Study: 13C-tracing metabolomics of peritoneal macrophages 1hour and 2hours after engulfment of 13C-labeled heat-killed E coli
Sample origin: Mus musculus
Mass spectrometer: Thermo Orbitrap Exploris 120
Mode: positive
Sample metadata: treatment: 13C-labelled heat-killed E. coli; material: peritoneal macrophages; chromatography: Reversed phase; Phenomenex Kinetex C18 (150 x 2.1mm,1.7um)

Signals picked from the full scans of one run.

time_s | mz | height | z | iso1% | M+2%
37 | 207.998 | 2.6e5 | - | - | -
37 | 229.980 | 2.2e5 | - | - | -
37 | 214.051 | 2.1e5 | - | - | -
37 | 290.001 | 2.0e5 | - | - | -
37 | 287.939 | 2.0e5 | - | - | -
37 | 327.957 | 1.7e5 | - | - | -
37 | 349.939 | 1.7e5 | - | - | -
37 | 249.983 | 1.6e5 | - | - | -
37 | 317.039 | 1.2e5 | - | - | -
37 | 391.924 | 1.1e5 | - | - | -
37 | 153.077 | 9.7e4 | - | - | -
37 | 427.095 | 9.5e4 | - | - | -
37 | 431.942 | 8.6e4 | - | - | -
37 | 425.878 | 8.3e4 | - | - | -
37 | 205.068 | 8.3e4 | - | - | -
37 | 453.924 | 8.0e4 | - | - | -
37 | 468.049 | 7.6e4 | - | - | -
37 | 348.090 | 1.4e6 | 1 | 13 | -
37 | 370.072 | 4.5e5 | - | - | -
37 | 248.124 | 2.3e5 | - | - | -
37 | 248.197 | 2.1e5 | - | - | -
37 | 199.069 | 2.0e5 | - | - | -
37 | 308.098 | 1.6e5 | - | - | -
37 | 428.030 | 1.4e5 | - | - | -
37 | 490.031 | 1.2e5 | - | - | -
37 | 365.105 | 9.8e4 | - | - | -
37 | 221.051 | 9.7e4 | - | - | -
37 | 237.996 | 8.4e4 | - | - | -
37 | 156.042 | 7.8e4 | - | - | -
37 | 177.087 | 5.4e5 | - | - | -
37 | 221.113 | 2.4e5 | - | - | -
37 | 257.074 | 1.9e5 | - | - | -
37 | 568.185 | 1.9e5 | - | - | -
37 | 165.991 | 1.7e5 | - | - | -
37 | 335.064 | 1.0e5 | - | - | -
37 | 240.925 | 8.0e4 | - | - | -
37 | 243.095 | 7.8e4 | - | - | -
38 | 263.146 | 4.9e5 | - | - | -
38 | 218.113 | 4.5e5 | - | - | -
38 | 332.095 | 3.9e5 | - | - | -
38 | 154.059 | 2.2e5 | - | - | -
38 | 133.074 | 2.1e5 | - | - | -
38 | 276.119 | 1.9e5 | - | - | -
38 | 240.095 | 1.7e5 | - | - | -
38 | 183.074 | 1.7e5 | - | - | -
38 | 206.152 | 1.7e5 | - | - | -
38 | 310.113 | 1.4e5 | - | - | -
38 | 382.866 | 1.2e5 | - | - | -
38 | 354.077 | 1.1e5 | - | - | -
38 | 347.025 | 1.4e6 | 1 | 11 | -
38 | 359.044 | 9.7e5 | 1 | 10 | -
38 | 117.074 | 9.4e5 | - | - | -
38 | 161.092 | 8.5e5 | - | - | -
38 | 325.043 | 7.6e5 | - | - | -
38 | 457.021 | 6.8e5 | 1 | 11 | -
38 | 249.108 | 6.3e5 | - | - | -
38 | 191.103 | 6.0e5 | - | - | -
38 | 369.007 | 4.7e5 | - | - | -
38 | 283.019 | 4.7e5 | - | - | -
38 | 121.088 | 4.3e5 | - | - | -
38 | 375.018 | 4.0e5 | - | - | -
38 | 479.003 | 3.9e5 | - | - | -
38 | 406.132 | 3.5e5 | - | - | -
38 | 417.002 | 3.0e5 | - | - | -
38 | 278.881 | 2.6e5 | - | - | -
38 | 582.061 | 2.4e5 | - | - | -
38 | 472.995 | 2.3e5 | - | - | -
38 | 241.080 | 2.2e5 | - | - | -
38 | 362.999 | 2.0e5 | - | - | -
38 | 213.085 | 1.9e5 | - | - | -
38 | 263.087 | 1.8e5 | - | - | -
38 | 155.592 | 1.8e5 | - | - | -
38 | 271.090 | 1.8e5 | - | - | -
38 | 494.977 | 1.7e5 | - | - | -
38 | 462.077 | 1.7e5 | - | - | -
38 | 332.562 | 1.6e5 | - | - | -
38 | 432.976 | 1.5e5 | - | - | -
38 | 500.985 | 1.4e5 | - | - | -
38 | 554.998 | 1.4e5 | - | - | -
38 | 422.106 | 1.4e5 | - | - | -
38 | 138.055 | 1.3e5 | - | - | -
38 | 438.985 | 1.3e5 | - | - | -
38 | 447.932 | 1.2e5 | - | - | -
38 | 381.026 | 1.1e5 | - | - | -
38 | 390.977 | 9.5e4 | - | - | -
38 | 227.064 | 9.4e4 | - | - | -
38 | 598.962 | 8.9e4 | - | - | -
38 | 252.946 | 8.0e4 | - | - | -
38 | 192.987 | 8.0e4 | - | - | -
38 | 370.052 | 1.2e6 | - | - | -
38 | 353.036 | 8.4e5 | 1 | 10 | 9
38 | 255.145 | 7.7e5 | - | - | -
38 | 262.907 | 6.9e5 | - | - | -
38 | 435.039 | 4.3e5 | - | - | -
38 | 277.103 | 2.6e5 | - | - | -
38 | 201.087 | 2.4e5 | - | - | -
38 | 253.008 | 2.2e5 | - | - | -
38 | 216.014 | 2.1e5 | - | - | -
38 | 244.079 | 1.4e5 | - | - | -
38 | 484.059 | 1.4e5 | - | - | -
38 | 315.070 | 1.3e5 | - | - | -
38 | 87.081 | 1.1e5 | - | - | -
38 | 114.066 | 8.7e4 | - | - | -
38 | 418.999 | 8.6e4 | - | - | -
38 | 86.060 | 8.2e4 | - | - | -
38 | 283.263 | 8.0e4 | - | - | -
38 | 506.041 | 8.0e4 | - | - | -
38 | 81.521 | 7.6e4 | - | - | -
39 | 84.081 | 1.6e6 | - | - | -
39 | 230.096 | 1.5e6 | 1 | 8 | -
39 | 147.113 | 1.2e6 | - | - | -
39 | 258.110 | 1.1e6 | - | - | -
39 | 135.084 | 9.5e5 | - | - | -
39 | 232.129 | 7.9e5 | - | - | -
39 | 282.179 | 4.8e5 | - | - | -
39 | 244.093 | 4.6e5 | - | - | -
39 | 324.059 | 3.4e5 | - | - | -
39 | 130.086 | 3.2e5 | - | - | -
39 | 254.111 | 2.2e5 | - | - | -
39 | 112.051 | 2.1e5 | - | - | -
39 | 346.041 | 1.9e5 | - | - | -
39 | 119.086 | 1.7e5 | - | - | -
39 | 151.070 | 1.6e5 | - | - | -
39 | 629.153 | 1.4e5 | - | - | -
39 | 73.275 | 1.2e5 | - | - | -
39 | 576.980 | 1.1e5 | - | - | -
39 | 343.212 | 1.1e5 | - | - | -
39 | 223.064 | 1.0e5 | - | - | -
39 | 110.027 | 8.9e4 | - | - | -
39 | 582.036 | 8.7e4 | - | - | -
39 | 234.025 | 8.6e4 | - | - | -
39 | 386.047 | 1.3e6 | - | - | -
39 | 371.036 | 1.3e6 | - | - | -
39 | 274.187 | 1.1e6 | - | - | -
39 | 263.016 | 9.6e5 | - | - | -
39 | 131.104 | 5.8e5 | - | - | -
39 | 169.595 | 4.6e5 | 2 | 32 | -
39 | 304.161 | 2.2e5 | - | - | -
39 | 187.108 | 1.6e6 | - | - | -
39 | 271.152 | 8.7e5 | - | - | -
39 | 314.668 | 7.1e5 | - | - | -
39 | 287.117 | 3.1e5 | - | - | -
39 | 227.100 | 2.2e5 | - | - | -
39 | 187.623 | 1.5e5 | - | - | -
39 | 188.107 | 1.6e6 | 2 | 22 | -
39 | 660.916 | 1.5e6 | - | - | -
39 | 405.209 | 1.3e6 | - | - | -
39 | 578.302 | 1.2e6 | - | - | -
39 | 243.183 | 1.1e6 | - | - | -
39 | 233.113 | 1.0e6 | - | - | -
39 | 239.103 | 1.0e6 | - | - | -
39 | 202.180 | 9.5e5 | - | - | -
39 | 310.140 | 9.3e5 | - | - | -
39 | 161.597 | 9.1e5 | - | - | -
39 | 661.060 | 8.7e5 | - | - | -
39 | 578.427 | 8.1e5 | - | - | -
39 | 307.083 | 7.8e5 | - | - | -
39 | 661.202 | 7.4e5 | - | - | -
39 | 384.772 | 7.4e5 | - | - | -
39 | 148.096 | 7.3e5 | - | - | -
39 | 256.850 | 7.2e5 | - | - | -
39 | 163.053 | 7.0e5 | - | - | -
39 | 924.879 | 6.6e5 | - | - | -
39 | 578.176 | 6.5e5 | - | - | -
39 | 533.863 | 6.1e5 | - | - | -
39 | 606.546 | 5.7e5 | - | - | -
39 | 375.206 | 5.7e5 | - | - | -
39 | 303.145 | 5.5e5 | - | - | -
39 | 310.176 | 5.4e5 | - | - | -
39 | 169.036 | 5.4e5 | - | - | -
39 | 606.796 | 5.4e5 | - | - | -
39 | 578.051 | 5.2e5 | - | - | -
39 | 268.127 | 4.8e5 | - | - | -
39 | 296.124 | 4.7e5 | - | - | -
39 | 152.076 | 4.7e5 | - | - | -
39 | 179.128 | 4.2e5 | - | - | -
39 | 244.165 | 4.2e5 | - | - | -
39 | 494.007 | 4.1e5 | - | - | -
39 | 485.639 | 4.1e5 | - | - | -
39 | 533.663 | 3.9e5 | - | - | -
39 | 306.159 | 3.8e5 | - | - | -
39 | 359.204 | 3.7e5 | - | - | -
39 | 660.487 | 3.4e5 | - | - | -
39 | 622.075 | 3.3e5 | - | - | -
39 | 666.827 | 3.0e5 | 2 | 119 | -
39 | 251.069 | 2.9e5 | - | - | -
39 | 139.050 | 2.9e5 | - | - | -
39 | 394.220 | 2.7e5 | - | - | -
39 | 173.092 | 2.2e5 | - | - | -
39 | 272.172 | 2.2e5 | - | - | -
39 | 179.048 | 2.2e5 | - | - | -
39 | 185.165 | 2.1e5 | - | - | -
39 | 162.076 | 2.0e5 | - | - | -
39 | 316.163 | 2.0e5 | - | - | -
39 | 436.243 | 2.0e5 | - | - | -
39 | 498.262 | 2.0e5 | - | - | -
39 | 607.048 | 2.0e5 | - | - | -
39 | 258.145 | 1.9e5 | - | - | -
39 | 319.140 | 1.9e5 | - | - | -
39 | 315.166 | 1.7e5 | - | - | -
